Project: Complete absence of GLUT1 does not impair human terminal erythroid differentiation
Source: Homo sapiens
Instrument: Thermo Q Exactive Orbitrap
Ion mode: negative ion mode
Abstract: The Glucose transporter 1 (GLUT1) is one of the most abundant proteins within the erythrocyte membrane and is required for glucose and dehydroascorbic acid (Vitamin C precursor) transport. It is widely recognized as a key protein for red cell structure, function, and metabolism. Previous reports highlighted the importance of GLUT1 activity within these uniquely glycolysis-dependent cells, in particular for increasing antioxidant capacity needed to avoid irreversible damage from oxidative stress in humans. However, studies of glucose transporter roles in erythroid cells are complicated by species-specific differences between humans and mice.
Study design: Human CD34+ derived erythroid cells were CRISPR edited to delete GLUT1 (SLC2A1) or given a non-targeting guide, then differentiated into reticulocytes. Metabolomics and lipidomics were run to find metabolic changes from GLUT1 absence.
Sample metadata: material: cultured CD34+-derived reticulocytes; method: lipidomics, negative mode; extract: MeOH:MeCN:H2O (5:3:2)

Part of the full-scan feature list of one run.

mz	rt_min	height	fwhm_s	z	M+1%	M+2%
674.3679	2.48	2.7e4	4	-	-	-
822.5504	2.48	2.4e4	2	-	-	-
437.2082	2.48	2.1e4	35	-	-	-
309.1708	2.48	1.7e4	3	-	-	-
316.9788	2.48	1.6e4	3	-	-	-
447.0640	2.49	1.1e5	3	-	-	-
673.3954	2.49	1.0e5	3	1	50	-
494.3249	2.49	9.4e4	5	1	28	-
327.2539	2.49	7.6e4	4	-	-	-
694.4296	2.49	7.0e4	3	-	-	-
566.3468	2.49	6.4e4	2	-	-	-
225.0069	2.49	5.3e4	3	-	-	-
622.3725	2.49	4.2e4	4	-	-	-
613.3949	2.49	3.2e4	5	-	-	-
602.3473	2.49	2.9e4	5	-	-	-
665.3868	2.49	2.7e4	5	-	-	-
676.3837	2.49	2.7e4	4	-	-	-
746.4249	2.49	2.6e4	9	-	-	-
477.3585	2.49	2.3e4	3	-	-	-
214.1443	2.49	1.5e4	5	-	-	-
273.1345	2.49	1.4e4	4	-	-	-
457.3172	2.50	1.3e5	3	1	27	-
678.4351	2.50	1.1e5	3	1	43	-
675.4109	2.50	8.0e4	3	1	49	-
534.3201	2.50	5.3e4	2	-	-	-
736.3915	2.50	4.2e4	3	1	54	-
383.3168	2.50	3.5e4	4	-	-	-
738.4027	2.50	3.2e4	2	-	-	-
892.5197	2.50	2.5e4	5	-	-	-
535.3040	2.50	2.0e4	2	-	-	-
438.2995	2.51	1.5e5	3	-	-	-
627.3904	2.51	9.4e4	3	-	-	-
419.2567	2.51	8.5e4	2	-	-	-
481.2995	2.51	7.9e4	4	1	30	-
306.1348	2.51	6.9e4	3	-	-	-
647.3801	2.51	5.3e4	2	-	-	-
678.3988	2.51	5.2e4	7	1	42	-
648.3871	2.51	5.2e4	4	-	-	-
710.3753	2.51	5.1e4	2	-	-	-
225.9262	2.51	2.4e4	10	-	-	-
501.3660	2.52	8.2e4	2	-	-	-
466.2940	2.52	6.5e4	2	-	-	-
492.3451	2.52	6.3e4	2	-	-	-
815.5109	2.52	4.8e4	2	-	-	-
438.3698	2.52	4.6e4	2	-	-	-
890.5044	2.52	3.9e4	7	1	39	-
700.3832	2.52	3.6e4	2	-	-	-
389.2700	2.52	3.4e4	4	-	-	-
852.5612	2.52	3.3e4	2	-	-	-
752.4364	2.52	3.2e4	2	-	-	-
790.4508	2.52	3.0e4	2	-	-	-
548.3368	2.52	2.6e4	2	-	-	-
720.4460	2.52	2.6e4	3	-	-	-
594.3781	2.53	1.1e5	4	1	35	-
690.3989	2.53	4.5e4	4	-	-	-
170.8322	2.53	2.2e4	7	-	-	-
335.2204	2.53	2.1e4	3	-	-	-
730.4298	2.53	1.9e4	2	-	-	-
605.3664	2.53	1.8e4	3	-	-	-
174.9330	2.53	1.6e4	2	-	-	-
592.3623	2.53	1.1e5	3	1	34	-
325.0785	2.53	8.6e4	3	-	-	-
564.3673	2.53	6.7e4	7	-	-	-
504.3097	2.53	4.5e4	5	-	-	-
554.3249	2.53	3.9e4	3	-	-	-
758.4261	2.53	3.7e4	5	-	-	-
258.9006	2.53	3.2e4	14	-	-	-
660.3883	2.53	1.7e4	4	-	-	-
210.9493	2.53	1.3e4	3	-	-	-
829.3841	2.54	1.4e5	2	1	57	-
753.4346	2.54	8.6e4	2	1	42	-
552.3674	2.54	6.3e4	4	-	-	-
651.3898	2.54	5.9e4	3	-	-	-
704.4134	2.54	4.3e4	4	-	-	-
463.2844	2.54	3.2e4	3	-	-	-
780.4681	2.54	2.6e4	2	-	-	-
888.4887	2.54	2.2e4	2	-	-	-
228.9788	2.54	1.8e4	6	-	-	-
288.1817	2.54	1.6e4	4	-	-	-
464.3152	2.55	1.6e5	3	1	38	-
486.3800	2.55	8.0e4	3	-	-	-
836.5664	2.55	7.1e4	4	1	70	-
560.3348	2.55	6.3e4	5	-	-	-
554.3827	2.55	4.5e4	4	-	-	-
652.3849	2.55	4.3e4	3	-	-	-
702.3984	2.55	4.0e4	3	-	-	-
341.3061	2.55	3.8e4	2	-	-	-
519.3120	2.55	3.7e4	5	-	-	-
406.2727	2.55	3.4e4	19	-	-	-
507.3681	2.55	2.5e4	3	-	-	-
760.4389	2.55	1.7e4	3	-	-	-
257.1757	2.55	1.5e4	3	-	-	-
421.2959	2.56	1.4e5	3	-	-	-
524.3511	2.56	1.2e5	3	-	-	-
562.3518	2.56	1.1e5	3	-	-	-
908.5865	2.56	8.7e4	7	-	-	-
323.2203	2.56	8.0e4	3	-	-	-
471.3326	2.56	4.3e4	3	-	-	-
618.3783	2.56	3.6e4	8	-	-	-
951.5454	2.56	2.9e4	7	-	-	-
